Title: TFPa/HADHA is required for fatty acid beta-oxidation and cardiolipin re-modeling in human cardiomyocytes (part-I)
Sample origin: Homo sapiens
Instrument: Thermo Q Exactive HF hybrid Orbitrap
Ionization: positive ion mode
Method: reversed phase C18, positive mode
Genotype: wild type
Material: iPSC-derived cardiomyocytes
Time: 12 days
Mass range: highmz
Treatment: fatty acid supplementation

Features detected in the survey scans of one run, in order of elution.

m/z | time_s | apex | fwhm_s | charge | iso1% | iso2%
1452.614 | 277 | 1.9e5 | 3 | - | - | -
1788.400 | 277 | 1.7e5 | 3 | 2 | 159 | -
1787.897 | 277 | 1.7e5 | 3 | 1 | 161 | -
1682.967 | 277 | 1.4e5 | 3 | - | - | -
1682.299 | 277 | 8.5e4 | 2 | - | - | -
1662.979 | 278 | 3.0e5 | 3 | - | - | -
1663.319 | 278 | 2.9e5 | 3 | - | - | -
1451.600 | 278 | 1.7e5 | 2 | 2 | 135 | -
1808.396 | 278 | 3.6e5 | 3 | 1 | 139 | -
1493.118 | 278 | 3.5e5 | 4 | - | - | -
1443.618 | 278 | 3.4e5 | 3 | 2 | 188 | -
1809.892 | 278 | 3.3e5 | 4 | 2 | 138 | -
1432.601 | 278 | 3.1e5 | 3 | - | - | -
1662.650 | 278 | 2.9e5 | 3 | 1 | 77 | -
1916.829 | 278 | 2.8e5 | 4 | 1 | 74 | -
1795.407 | 278 | 2.7e5 | 3 | 2 | 155 | -
1897.505 | 278 | 2.6e5 | 3 | - | - | -
1462.606 | 278 | 2.3e5 | 4 | 1 | 71 | -
1437.617 | 278 | 2.2e5 | 2 | 2 | 96 | -
1820.393 | 278 | 2.1e5 | 3 | 2 | 114 | -
1442.609 | 278 | 2.0e5 | 4 | - | - | -
1897.176 | 278 | 1.9e5 | 3 | 1 | 118 | -
1917.151 | 278 | 1.9e5 | 2 | - | - | -
1814.391 | 278 | 1.7e5 | 3 | - | - | -
1481.599 | 278 | 1.7e5 | 2 | 1 | 89 | 110
1896.844 | 278 | 1.7e5 | 4 | 1 | 155 | -
1882.892 | 278 | 1.6e5 | 3 | 1 | 95 | -
1860.897 | 278 | 1.6e5 | 2 | 1 | 55 | -
1833.885 | 278 | 1.5e5 | 4 | 1 | 128 | -
1839.877 | 278 | 1.5e5 | 4 | - | - | -
1803.397 | 278 | 1.4e5 | 3 | 2 | 135 | -
1843.871 | 278 | 1.4e5 | 4 | - | - | -
1830.389 | 278 | 1.3e5 | 3 | - | - | -
1449.614 | 278 | 1.3e5 | 3 | 2 | 158 | -
1915.163 | 278 | 1.1e5 | 2 | - | - | -
1925.831 | 278 | 1.1e5 | 3 | - | - | -
1929.829 | 278 | 1.1e5 | 3 | - | - | -
1830.893 | 278 | 1.1e5 | 4 | - | - | -
1965.812 | 278 | 8.8e4 | 4 | - | - | -
1822.893 | 279 | 3.2e5 | 3 | - | - | -
1424.151 | 279 | 2.9e5 | 3 | - | - | -
1516.105 | 279 | 2.7e5 | 4 | - | - | -
1471.607 | 279 | 2.0e5 | 4 | - | - | -
1488.596 | 279 | 2.0e5 | 3 | - | - | -
1783.905 | 279 | 1.8e5 | 2 | 2 | 157 | -
1833.386 | 279 | 1.7e5 | 2 | 1 | 86 | -
1871.386 | 279 | 1.4e5 | 3 | 1 | 135 | -
1871.892 | 279 | 1.4e5 | 3 | 2 | 143 | -
1441.608 | 279 | 6.9e4 | 3 | - | - | -
1845.385 | 279 | 1.9e5 | 4 | - | - | -
1490.594 | 279 | 1.4e5 | 5 | 1 | 113 | 52
1544.070 | 279 | 9.1e4 | 3 | 1 | 98 | -
1497.585 | 279 | 9.0e4 | 2 | - | - | -
1499.591 | 279 | 7.8e4 | 1 | - | - | -
1493.596 | 279 | 2.5e5 | 2 | 1 | 86 | -
1531.610 | 279 | 2.1e5 | 2 | 2 | 162 | -
1548.094 | 279 | 1.9e5 | 2 | 1 | 85 | -
1487.587 | 279 | 1.2e5 | 1 | - | - | -
1845.887 | 279 | 1.2e5 | 5 | - | - | -
1529.098 | 279 | 1.1e5 | 2 | - | - | -
1519.592 | 279 | 9.9e4 | 1 | 1 | 128 | -
1479.601 | 279 | 8.0e4 | 4 | - | - | -
1865.876 | 279 | 7.3e4 | 2 | - | - | -
1536.579 | 279 | 6.5e4 | 8 | - | - | -
1906.356 | 279 | 5.8e4 | 3 | - | - | -
1547.565 | 279 | 5.3e4 | 4 | - | - | -
1558.061 | 280 | 3.1e5 | 2 | 1 | 109 | 72
1634.098 | 280 | 2.4e5 | 2 | 1 | 104 | 49
1587.180 | 280 | 2.4e5 | 2 | 1 | 112 | 59
1494.122 | 280 | 2.2e5 | 3 | - | - | -
1525.090 | 280 | 1.8e5 | 1 | 1 | 110 | -
1562.101 | 280 | 1.6e5 | 2 | 1 | 57 | -
1608.074 | 280 | 1.6e5 | 2 | - | - | -
1586.100 | 280 | 1.5e5 | 2 | - | - | -
1581.032 | 280 | 1.1e5 | 1 | - | - | -
1554.089 | 280 | 1.1e5 | 3 | 1 | 66 | -
1547.098 | 280 | 1.0e5 | 2 | - | - | -
1523.575 | 280 | 9.5e4 | 3 | 1 | 72 | -
1583.044 | 280 | 9.4e4 | 3 | 1 | 92 | -
1505.582 | 280 | 9.3e4 | 1 | - | - | -
1587.078 | 280 | 9.2e4 | 4 | - | - | -
1873.873 | 280 | 8.7e4 | 3 | 1 | 90 | -
1899.854 | 280 | 8.6e4 | 1 | - | - | -
1443.096 | 280 | 8.3e4 | 3 | - | - | -
1515.584 | 280 | 7.4e4 | 3 | - | - | -
1852.870 | 280 | 7.4e4 | 2 | - | - | -
1561.578 | 280 | 7.1e4 | 1 | - | - | -
1544.571 | 280 | 6.9e4 | 3 | 2 | 129 | -
1510.586 | 280 | 6.5e4 | 3 | - | - | -
1947.850 | 280 | 6.0e4 | 3 | - | - | -
1541.574 | 280 | 5.4e4 | 2 | 2 | 275 | -
1555.999 | 280 | 5.2e4 | 3 | - | - | -
1879.858 | 280 | 4.8e4 | 3 | 1 | 137 | -
1969.816 | 280 | 4.6e4 | 4 | - | - | -
1934.838 | 280 | 4.3e4 | 4 | - | - | -
1644.042 | 280 | 6.7e4 | 1 | - | - | -
1580.041 | 280 | 6.5e4 | 2 | - | - | -
1607.043 | 280 | 5.4e4 | 3 | - | - | -
1620.016 | 281 | 6.1e4 | 2 | - | - | -
1632.052 | 281 | 4.9e4 | 3 | - | - | -
